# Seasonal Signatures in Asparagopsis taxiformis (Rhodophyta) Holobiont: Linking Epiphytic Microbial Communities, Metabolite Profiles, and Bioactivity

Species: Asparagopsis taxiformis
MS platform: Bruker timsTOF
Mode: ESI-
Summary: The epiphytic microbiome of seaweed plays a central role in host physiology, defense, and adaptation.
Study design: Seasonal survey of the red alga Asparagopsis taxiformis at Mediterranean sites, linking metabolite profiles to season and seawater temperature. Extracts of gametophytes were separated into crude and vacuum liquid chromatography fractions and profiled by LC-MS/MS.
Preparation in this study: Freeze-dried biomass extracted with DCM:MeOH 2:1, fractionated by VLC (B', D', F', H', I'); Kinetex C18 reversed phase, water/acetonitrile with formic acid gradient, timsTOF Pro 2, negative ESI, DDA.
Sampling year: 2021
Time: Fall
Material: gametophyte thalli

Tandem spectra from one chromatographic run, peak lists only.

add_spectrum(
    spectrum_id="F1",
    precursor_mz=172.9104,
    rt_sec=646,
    mz=np.array([154.9474]),
    height=np.array([1.000])
)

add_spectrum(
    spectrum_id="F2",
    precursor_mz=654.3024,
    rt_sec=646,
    mz=np.array([162.9823, 118.9928, 312.2906, 126.9044, 313.2922, 112.9855, 163.9873]),
    height=np.array([1.000, 0.403, 0.225, 0.091, 0.088, 0.060, 0.049])
)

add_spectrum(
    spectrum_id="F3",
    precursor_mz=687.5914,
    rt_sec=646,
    mz=np.array([641.5703, 642.5752, 643.5707, 329.2862, 126.9048, 313.2917]),
    height=np.array([1.000, 0.395, 0.177, 0.046, 0.037, 0.031])
)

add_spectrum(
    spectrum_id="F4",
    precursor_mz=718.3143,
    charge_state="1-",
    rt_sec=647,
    mz=np.array([312.2907, 313.2942, 578.2684]),
    height=np.array([1.000, 0.222, 0.032])
)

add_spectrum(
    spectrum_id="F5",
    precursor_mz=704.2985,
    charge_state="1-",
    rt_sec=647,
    mz=np.array([642.5750, 643.5757, 641.5731, 644.5750, 312.2924, 126.9039, 645.5765]),
    height=np.array([1.000, 0.443, 0.139, 0.131, 0.093, 0.037, 0.035])
)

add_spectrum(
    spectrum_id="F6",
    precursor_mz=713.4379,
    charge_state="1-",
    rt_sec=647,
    mz=np.array([713.4375, 649.3897, 681.4049, 650.3870, 679.3934, 680.3998, 363.1180, 417.1273, 126.9061, 241.2181, 331.0942, 355.3091, 299.0701, 312.0768]),
    height=np.array([1.000, 0.086, 0.046, 0.041, 0.031, 0.022, 0.020, 0.018, 0.015, 0.015, 0.014, 0.014, 0.013, 0.013])
)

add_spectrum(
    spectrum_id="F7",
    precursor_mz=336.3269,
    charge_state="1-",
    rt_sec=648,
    mz=np.array([336.3271, 241.2150]),
    height=np.array([1.000, 0.077])
)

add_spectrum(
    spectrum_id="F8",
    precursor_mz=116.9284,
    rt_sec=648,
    mz=np.array([116.9284, 100.9264]),
    height=np.array([1.000, 0.650])
)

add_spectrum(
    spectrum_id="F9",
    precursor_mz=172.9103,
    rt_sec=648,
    mz=np.array([154.9445, 136.9379]),
    height=np.array([1.000, 0.982])
)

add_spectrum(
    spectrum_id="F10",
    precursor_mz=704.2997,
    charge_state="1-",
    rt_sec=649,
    mz=np.array([642.5753, 643.5759, 641.5738, 644.5779, 312.2897]),
    height=np.array([1.000, 0.410, 0.155, 0.096, 0.051])
)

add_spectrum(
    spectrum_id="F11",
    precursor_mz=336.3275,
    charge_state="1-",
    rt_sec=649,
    mz=np.array([336.3274]),
    height=np.array([1.000])
)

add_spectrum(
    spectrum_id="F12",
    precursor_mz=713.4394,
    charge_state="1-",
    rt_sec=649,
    mz=np.array([713.4377, 649.3909, 679.3953, 711.4203, 299.0639, 252.0506, 311.0624, 331.0915, 651.3956, 681.4104, 680.3966, 650.3917, 206.0409, 363.1194]),
    height=np.array([1.000, 0.067, 0.040, 0.035, 0.034, 0.030, 0.030, 0.027, 0.025, 0.024, 0.020, 0.020, 0.019, 0.019])
)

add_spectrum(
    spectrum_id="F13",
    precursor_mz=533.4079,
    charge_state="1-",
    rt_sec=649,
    mz=np.array([473.3851, 474.3882, 126.9051, 475.3866]),
    height=np.array([1.000, 0.420, 0.083, 0.075])
)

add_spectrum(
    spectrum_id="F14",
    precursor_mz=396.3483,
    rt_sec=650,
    mz=np.array([336.3275]),
    height=np.array([1.000])
)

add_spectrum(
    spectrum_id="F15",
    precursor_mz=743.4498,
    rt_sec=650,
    mz=np.array([743.4451, 280.0852, 683.6353, 126.9026, 711.4290]),
    height=np.array([1.000, 0.236, 0.158, 0.136, 0.101])
)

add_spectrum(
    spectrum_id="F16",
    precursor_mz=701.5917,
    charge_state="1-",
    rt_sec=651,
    mz=np.array([641.5728, 642.5748, 643.5737]),
    height=np.array([1.000, 0.521, 0.140])
)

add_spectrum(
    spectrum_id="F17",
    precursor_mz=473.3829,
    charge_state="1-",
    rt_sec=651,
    mz=np.array([473.3839, 219.0880, 457.3555, 220.0890, 458.3480, 387.2759, 126.9044]),
    height=np.array([1.000, 0.095, 0.093, 0.058, 0.057, 0.054, 0.028])
)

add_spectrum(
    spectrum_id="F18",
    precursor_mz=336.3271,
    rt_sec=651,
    mz=np.array([336.3291]),
    height=np.array([1.000])
)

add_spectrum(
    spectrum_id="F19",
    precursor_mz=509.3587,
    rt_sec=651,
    mz=np.array([363.1891, 433.2619, 434.2670]),
    height=np.array([1.000, 0.660, 0.515])
)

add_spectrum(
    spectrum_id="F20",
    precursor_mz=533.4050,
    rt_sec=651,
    mz=np.array([473.3846, 474.3876, 475.3838, 126.9050]),
    height=np.array([1.000, 0.348, 0.086, 0.039])
)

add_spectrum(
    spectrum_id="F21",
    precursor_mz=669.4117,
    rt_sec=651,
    mz=np.array([669.4159, 611.3310, 126.9064, 116.9288, 533.3533, 534.3619, 331.2867, 299.1977, 339.3291]),
    height=np.array([1.000, 0.496, 0.323, 0.289, 0.220, 0.203, 0.181, 0.172, 0.172])
)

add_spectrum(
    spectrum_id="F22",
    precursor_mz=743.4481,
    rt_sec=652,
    mz=np.array([743.4477, 126.9060, 103.0023, 447.1382, 677.4604, 393.1300, 679.3909]),
    height=np.array([1.000, 0.309, 0.149, 0.131, 0.123, 0.120, 0.106])
)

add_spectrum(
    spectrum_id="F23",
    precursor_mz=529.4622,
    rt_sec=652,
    mz=np.array([529.4612]),
    height=np.array([1.000])
)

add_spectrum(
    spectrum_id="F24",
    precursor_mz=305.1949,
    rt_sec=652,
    mz=np.array([219.0882, 305.1983, 289.1688, 220.0898]),
    height=np.array([1.000, 0.635, 0.389, 0.347])
)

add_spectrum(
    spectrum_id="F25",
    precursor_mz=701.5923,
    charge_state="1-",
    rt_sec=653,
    mz=np.array([641.5721, 642.5737, 643.5758]),
    height=np.array([1.000, 0.465, 0.107])
)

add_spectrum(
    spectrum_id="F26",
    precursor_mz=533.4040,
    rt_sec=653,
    mz=np.array([473.3850, 474.3878, 475.3854, 126.9050]),
    height=np.array([1.000, 0.332, 0.095, 0.058])
)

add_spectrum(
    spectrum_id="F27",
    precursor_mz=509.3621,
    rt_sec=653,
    mz=np.array([433.2616, 363.1843, 435.2533, 434.2699]),
    height=np.array([1.000, 0.900, 0.440, 0.380])
)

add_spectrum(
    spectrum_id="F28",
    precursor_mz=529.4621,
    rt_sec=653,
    mz=np.array([529.4616]),
    height=np.array([1.000])
)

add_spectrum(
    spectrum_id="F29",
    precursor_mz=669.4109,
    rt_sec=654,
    mz=np.array([669.4094, 116.9289, 533.3572, 126.9052, 637.3885, 611.3255]),
    height=np.array([1.000, 0.581, 0.387, 0.381, 0.275, 0.269])
)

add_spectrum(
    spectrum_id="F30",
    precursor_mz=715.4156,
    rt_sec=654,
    mz=np.array([312.2896, 713.4418, 715.4114, 365.0974, 681.4111, 126.9017]),
    height=np.array([1.000, 0.688, 0.525, 0.164, 0.132, 0.126])
)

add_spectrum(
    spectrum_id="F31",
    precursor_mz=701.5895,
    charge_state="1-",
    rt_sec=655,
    mz=np.array([641.5721, 642.5750, 643.5750]),
    height=np.array([1.000, 0.485, 0.110])
)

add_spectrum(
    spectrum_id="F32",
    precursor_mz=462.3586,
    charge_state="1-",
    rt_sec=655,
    mz=np.array([184.0607, 462.3575, 166.0509, 112.0401, 124.0393]),
    height=np.array([1.000, 0.502, 0.441, 0.409, 0.130])
)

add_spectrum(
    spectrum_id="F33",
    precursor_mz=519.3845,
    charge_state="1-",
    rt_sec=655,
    mz=np.array([473.3854, 474.3878, 475.3856, 329.2875, 219.0898, 158.0443]),
    height=np.array([1.000, 0.367, 0.062, 0.060, 0.051, 0.041])
)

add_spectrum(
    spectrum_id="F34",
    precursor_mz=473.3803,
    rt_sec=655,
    mz=np.array([473.3843, 219.0870, 457.3512, 126.9054, 387.2782, 311.2948, 223.0832, 458.3560]),
    height=np.array([1.000, 0.125, 0.054, 0.046, 0.044, 0.030, 0.028, 0.028])
)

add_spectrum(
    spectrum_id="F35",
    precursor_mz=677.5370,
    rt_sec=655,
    mz=np.array([126.9042, 617.4846, 601.4390, 183.0787]),
    height=np.array([1.000, 0.441, 0.224, 0.218])
)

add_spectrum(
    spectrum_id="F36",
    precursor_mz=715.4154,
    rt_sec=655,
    mz=np.array([312.2914, 713.4327, 715.4153, 683.3890, 669.6021, 713.4036, 326.0939, 126.9068, 680.6149, 258.0289, 225.0285, 202.9182, 509.7327]),
    height=np.array([1.000, 0.622, 0.518, 0.168, 0.148, 0.132, 0.111, 0.106, 0.104, 0.101, 0.098, 0.096, 0.096])
)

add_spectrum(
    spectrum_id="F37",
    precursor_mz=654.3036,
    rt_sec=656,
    mz=np.array([312.2904, 484.3064, 313.2910, 189.0163, 118.9928, 162.9821, 485.3039, 145.0295, 282.2809, 542.8612, 190.0231]),
    height=np.array([1.000, 0.610, 0.180, 0.176, 0.156, 0.143, 0.131, 0.129, 0.105, 0.086, 0.083])
)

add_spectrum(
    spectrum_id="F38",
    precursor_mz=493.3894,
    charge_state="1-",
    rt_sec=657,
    mz=np.array([363.1812, 433.2631, 476.3836, 298.7413]),
    height=np.array([1.000, 0.837, 0.100, 0.097])
)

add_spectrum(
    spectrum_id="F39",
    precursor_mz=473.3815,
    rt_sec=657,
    mz=np.array([473.3850, 219.0867, 457.3546, 387.2763, 126.9020, 426.1679]),
    height=np.array([1.000, 0.154, 0.093, 0.060, 0.041, 0.041])
)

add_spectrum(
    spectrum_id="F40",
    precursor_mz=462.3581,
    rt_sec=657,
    mz=np.array([462.3622, 112.0398, 184.0613, 166.0508, 113.0434, 137.0567, 124.0416]),
    height=np.array([1.000, 0.798, 0.737, 0.449, 0.252, 0.217, 0.202])
)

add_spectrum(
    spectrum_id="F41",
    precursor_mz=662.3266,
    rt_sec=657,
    mz=np.array([617.4804, 531.3733, 618.4860, 363.1845, 601.4480, 643.5696, 364.1839, 126.9040, 255.2341, 609.3519]),
    height=np.array([1.000, 0.543, 0.496, 0.435, 0.313, 0.219, 0.183, 0.180, 0.119, 0.108])
)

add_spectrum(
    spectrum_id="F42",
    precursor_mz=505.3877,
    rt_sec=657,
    mz=np.array([425.1246]),
    height=np.array([1.000])
)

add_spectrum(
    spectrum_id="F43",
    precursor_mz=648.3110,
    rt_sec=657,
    mz=np.array([126.9070, 631.4847]),
    height=np.array([1.000, 0.578])
)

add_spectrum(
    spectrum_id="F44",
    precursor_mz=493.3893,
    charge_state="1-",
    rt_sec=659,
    mz=np.array([433.2627, 363.1855, 493.3830]),
    height=np.array([1.000, 0.811, 0.112])
)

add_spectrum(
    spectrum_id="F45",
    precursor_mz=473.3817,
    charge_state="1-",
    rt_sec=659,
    mz=np.array([473.3857, 219.0889, 458.3541, 457.3572, 126.9059, 311.2953]),
    height=np.array([1.000, 0.104, 0.037, 0.036, 0.035, 0.030])
)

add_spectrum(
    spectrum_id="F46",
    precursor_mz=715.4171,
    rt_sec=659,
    mz=np.array([715.4122, 713.4363, 683.3881, 312.2930, 365.1013, 345.0727, 649.3832, 652.3625, 655.5544]),
    height=np.array([1.000, 0.599, 0.482, 0.378, 0.329, 0.270, 0.261, 0.194, 0.176])
)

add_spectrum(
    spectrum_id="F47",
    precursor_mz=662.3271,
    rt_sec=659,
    mz=np.array([617.4807, 601.4487, 531.3742, 363.1848, 618.4871, 602.4507, 364.1845, 126.9073, 532.3675, 126.9027]),
    height=np.array([1.000, 0.655, 0.500, 0.478, 0.262, 0.187, 0.143, 0.121, 0.114, 0.095])
)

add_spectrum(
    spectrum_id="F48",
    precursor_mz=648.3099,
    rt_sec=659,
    mz=np.array([413.3469]),
    height=np.array([1.000])
)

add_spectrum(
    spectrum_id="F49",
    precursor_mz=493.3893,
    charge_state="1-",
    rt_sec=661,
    mz=np.array([363.1842, 433.2618, 381.1993]),
    height=np.array([1.000, 0.472, 0.134])
)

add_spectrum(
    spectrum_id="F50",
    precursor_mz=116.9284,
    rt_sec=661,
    mz=np.array([116.9285, 100.9258]),
    height=np.array([1.000, 0.765])
)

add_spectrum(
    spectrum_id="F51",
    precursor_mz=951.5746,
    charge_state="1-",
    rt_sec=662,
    mz=np.array([951.5689, 126.9047, 915.6024, 311.2923, 619.4838, 618.4853, 116.9290, 617.4798]),
    height=np.array([1.000, 0.368, 0.132, 0.085, 0.067, 0.062, 0.054, 0.051])
)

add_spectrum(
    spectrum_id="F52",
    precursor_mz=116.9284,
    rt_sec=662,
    mz=np.array([116.9284, 100.9262]),
    height=np.array([1.000, 0.412])
)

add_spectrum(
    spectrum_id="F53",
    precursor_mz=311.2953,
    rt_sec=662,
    mz=np.array([311.2960, 221.0680]),
    height=np.array([1.000, 0.069])
)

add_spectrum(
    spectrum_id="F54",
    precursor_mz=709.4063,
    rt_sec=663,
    mz=np.array([677.3795, 678.3833, 126.9024, 679.3853, 381.3032, 116.9298]),
    height=np.array([1.000, 0.321, 0.166, 0.068, 0.065, 0.060])
)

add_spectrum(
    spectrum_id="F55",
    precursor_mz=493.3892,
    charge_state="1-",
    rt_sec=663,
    mz=np.array([363.1830, 433.2640, 475.3762, 364.1855]),
    height=np.array([1.000, 0.583, 0.203, 0.100])
)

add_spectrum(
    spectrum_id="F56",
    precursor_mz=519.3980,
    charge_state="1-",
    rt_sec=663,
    mz=np.array([473.3849, 474.3892, 475.3824, 162.0996]),
    height=np.array([1.000, 0.347, 0.091, 0.049])
)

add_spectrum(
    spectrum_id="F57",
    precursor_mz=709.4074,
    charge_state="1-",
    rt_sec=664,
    mz=np.array([677.3794, 678.3846, 126.9052, 679.3916]),
    height=np.array([1.000, 0.465, 0.163, 0.104])
)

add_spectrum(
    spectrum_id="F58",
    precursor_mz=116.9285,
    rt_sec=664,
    mz=np.array([116.9288, 100.9260, 101.9330]),
    height=np.array([1.000, 0.375, 0.028])
)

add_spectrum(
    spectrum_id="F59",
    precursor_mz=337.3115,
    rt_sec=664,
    mz=np.array([337.3114, 336.3223]),
    height=np.array([1.000, 0.061])
)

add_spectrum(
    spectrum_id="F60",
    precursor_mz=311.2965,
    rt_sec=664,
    mz=np.array([311.2952, 311.1659]),
    height=np.array([1.000, 0.106])
)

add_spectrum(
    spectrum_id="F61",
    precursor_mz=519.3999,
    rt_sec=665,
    mz=np.array([473.3867, 474.3866, 475.3856, 126.9049, 329.2918, 219.0871]),
    height=np.array([1.000, 0.393, 0.109, 0.060, 0.053, 0.047])
)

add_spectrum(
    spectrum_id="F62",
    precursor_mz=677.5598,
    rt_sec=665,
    mz=np.array([126.9042, 617.4815, 255.2410]),
    height=np.array([1.000, 0.439, 0.374])
)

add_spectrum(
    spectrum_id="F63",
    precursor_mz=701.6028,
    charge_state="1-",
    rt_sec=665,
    mz=np.array([641.5725, 642.5745, 643.5767]),
    height=np.array([1.000, 0.482, 0.125])
)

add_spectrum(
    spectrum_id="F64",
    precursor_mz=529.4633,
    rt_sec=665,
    mz=np.array([529.4625, 218.1673]),
    height=np.array([1.000, 0.038])
)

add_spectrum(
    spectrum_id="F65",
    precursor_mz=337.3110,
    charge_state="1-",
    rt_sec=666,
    mz=np.array([337.3112, 259.1184]),
    height=np.array([1.000, 0.058])
)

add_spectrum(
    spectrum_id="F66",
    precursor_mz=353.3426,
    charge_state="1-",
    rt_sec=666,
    mz=np.array([353.3434]),
    height=np.array([1.000])
)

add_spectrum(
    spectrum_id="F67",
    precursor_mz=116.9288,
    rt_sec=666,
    mz=np.array([116.9290, 100.9258, 101.9345]),
    height=np.array([1.000, 0.358, 0.039])
)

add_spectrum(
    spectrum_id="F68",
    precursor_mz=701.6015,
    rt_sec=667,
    mz=np.array([641.5731, 642.5757, 643.5748]),
    height=np.array([1.000, 0.544, 0.127])
)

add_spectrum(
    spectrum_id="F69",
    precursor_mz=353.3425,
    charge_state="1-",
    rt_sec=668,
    mz=np.array([353.3426, 256.2311]),
    height=np.array([1.000, 0.052])
)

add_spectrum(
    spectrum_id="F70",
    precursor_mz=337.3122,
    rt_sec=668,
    mz=np.array([337.3121]),
    height=np.array([1.000])
)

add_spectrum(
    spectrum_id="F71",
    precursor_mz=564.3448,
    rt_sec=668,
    mz=np.array([564.3431, 524.2673, 503.4161, 339.2308]),
    height=np.array([1.000, 0.194, 0.170, 0.158])
)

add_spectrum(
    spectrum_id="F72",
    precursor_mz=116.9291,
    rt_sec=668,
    mz=np.array([116.9286, 100.9267]),
    height=np.array([1.000, 0.353])
)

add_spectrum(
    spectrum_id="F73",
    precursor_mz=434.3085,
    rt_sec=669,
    mz=np.array([337.3118, 312.2864, 126.9036]),
    height=np.array([1.000, 0.396, 0.362])
)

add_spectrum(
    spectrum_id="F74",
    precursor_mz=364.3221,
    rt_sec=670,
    mz=np.array([305.1981, 364.3220, 306.1985, 289.1682, 289.1255]),
    height=np.array([1.000, 0.354, 0.171, 0.112, 0.082])
)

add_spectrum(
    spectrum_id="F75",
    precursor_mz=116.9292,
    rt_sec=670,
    mz=np.array([116.9286, 100.9260]),
    height=np.array([1.000, 0.369])
)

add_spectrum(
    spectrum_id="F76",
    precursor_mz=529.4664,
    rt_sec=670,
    mz=np.array([529.4615, 452.8167]),
    height=np.array([1.000, 0.055])
)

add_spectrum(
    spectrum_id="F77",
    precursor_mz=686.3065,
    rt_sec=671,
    mz=np.array([641.5716, 642.5764, 459.3701, 353.3464, 643.5518]),
    height=np.array([1.000, 0.385, 0.041, 0.034, 0.034])
)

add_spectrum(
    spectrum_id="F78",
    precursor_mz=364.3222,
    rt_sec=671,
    mz=np.array([305.1977, 364.3212, 219.0880, 306.2007, 289.1673]),
    height=np.array([1.000, 0.378, 0.176, 0.164, 0.129])
)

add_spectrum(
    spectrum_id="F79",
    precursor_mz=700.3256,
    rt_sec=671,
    mz=np.array([641.5729, 642.5748]),
    height=np.array([1.000, 0.279])
)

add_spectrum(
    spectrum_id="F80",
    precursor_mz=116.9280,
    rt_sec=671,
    mz=np.array([116.9284, 100.9259, 100.3119]),
    height=np.array([1.000, 0.347, 0.040])
)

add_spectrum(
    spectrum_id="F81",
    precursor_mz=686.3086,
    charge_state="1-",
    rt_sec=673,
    mz=np.array([641.5722, 642.5751, 312.2899, 353.3401, 354.3429, 126.9058]),
    height=np.array([1.000, 0.313, 0.053, 0.037, 0.036, 0.032])
)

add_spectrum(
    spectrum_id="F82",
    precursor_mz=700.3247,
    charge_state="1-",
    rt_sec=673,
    mz=np.array([641.5723, 642.5757, 312.2902]),
    height=np.array([1.000, 0.303, 0.055])
)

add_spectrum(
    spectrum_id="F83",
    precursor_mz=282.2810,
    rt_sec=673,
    mz=np.array([281.2483, 282.2514]),
    height=np.array([1.000, 1.000])
)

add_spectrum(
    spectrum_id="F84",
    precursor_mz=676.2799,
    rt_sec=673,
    mz=np.array([126.9052, 271.2269, 617.4861]),
    height=np.array([1.000, 0.754, 0.738])
)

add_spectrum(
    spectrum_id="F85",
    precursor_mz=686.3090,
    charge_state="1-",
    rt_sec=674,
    mz=np.array([641.5737, 642.5767, 312.2940, 126.9057, 196.0950]),
    height=np.array([1.000, 0.323, 0.090, 0.041, 0.031])
)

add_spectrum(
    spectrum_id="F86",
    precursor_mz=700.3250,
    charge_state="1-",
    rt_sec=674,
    mz=np.array([641.5731, 642.5763, 312.2915]),
    height=np.array([1.000, 0.260, 0.078])
)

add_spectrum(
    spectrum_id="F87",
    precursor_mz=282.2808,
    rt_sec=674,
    mz=np.array([282.2817]),
    height=np.array([1.000])
)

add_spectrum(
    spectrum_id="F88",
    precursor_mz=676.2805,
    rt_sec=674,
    mz=np.array([126.9070, 343.0036]),
    height=np.array([1.000, 0.954])
)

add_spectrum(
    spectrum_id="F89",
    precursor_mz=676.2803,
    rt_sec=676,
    mz=np.array([126.9052, 284.2855, 166.0505]),
    height=np.array([1.000, 0.803, 0.561])
)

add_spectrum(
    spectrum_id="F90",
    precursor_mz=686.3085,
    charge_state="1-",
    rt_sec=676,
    mz=np.array([641.5724, 642.5773, 312.2902, 391.0188, 643.5787, 130.9447, 126.9051, 641.3799]),
    height=np.array([1.000, 0.374, 0.101, 0.081, 0.046, 0.044, 0.039, 0.038])
)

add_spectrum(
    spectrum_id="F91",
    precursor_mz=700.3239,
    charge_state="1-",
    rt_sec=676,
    mz=np.array([641.5730, 642.5757, 312.2909, 313.2931]),
    height=np.array([1.000, 0.307, 0.129, 0.037])
)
